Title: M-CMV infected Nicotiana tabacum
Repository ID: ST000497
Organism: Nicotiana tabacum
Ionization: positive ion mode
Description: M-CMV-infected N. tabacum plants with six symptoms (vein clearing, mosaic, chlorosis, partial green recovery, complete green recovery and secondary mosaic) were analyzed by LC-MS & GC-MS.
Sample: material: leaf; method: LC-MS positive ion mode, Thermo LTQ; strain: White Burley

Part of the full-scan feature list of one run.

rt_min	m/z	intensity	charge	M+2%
6.34	105.1	2.2e4	-	-
6.35	204.1	4.6e4	-	-
6.35	125.0	1.8e4	-	-
6.35	212.1	1.4e4	-	-
6.35	303.4	1.4e4	-	-
6.35	297.1	1.2e4	-	-
6.36	295.9	1.8e4	-	-
6.37	94.1	1.2e4	-	-
6.38	97.8	3.9e4	-	-
6.38	300.1	9.6e3	-	-
6.38	206.1	1.5e4	-	-
6.39	200.1	2.8e4	-	-
6.39	202.1	2.3e4	-	-
6.39	298.0	1.2e4	-	-
6.40	246.1	9.2e3	-	-
6.40	295.0	2.5e4	-	-
6.41	195.2	5.1e4	-	-
6.41	237.1	9.2e3	-	-
6.43	297.3	1.0e4	-	-
6.44	193.2	1.1e4	-	-
6.45	105.9	3.5e4	-	-
6.46	188.1	1.8e4	-	-
6.46	286.3	1.3e4	-	-
6.46	186.1	4.2e4	-	-
6.47	213.0	2.4e4	-	-
6.47	232.1	1.0e4	-	-
6.48	194.0	2.2e4	-	-
6.48	310.0	1.2e4	-	-
6.56	211.0	1.2e4	-	-
6.56	193.8	2.4e4	-	-
6.57	233.2	1.0e4	-	-
6.57	236.1	9.2e3	-	-
6.58	309.1	1.1e4	-	-
6.58	82.8	1.0e4	-	-
6.58	165.0	2.4e4	-	-
6.63	210.0	3.3e4	-	-
6.63	254.1	9.1e3	-	-
6.69	195.2	2.3e4	-	-
6.77	209.2	1.6e4	-	-
7.15	303.5	1.1e4	-	-
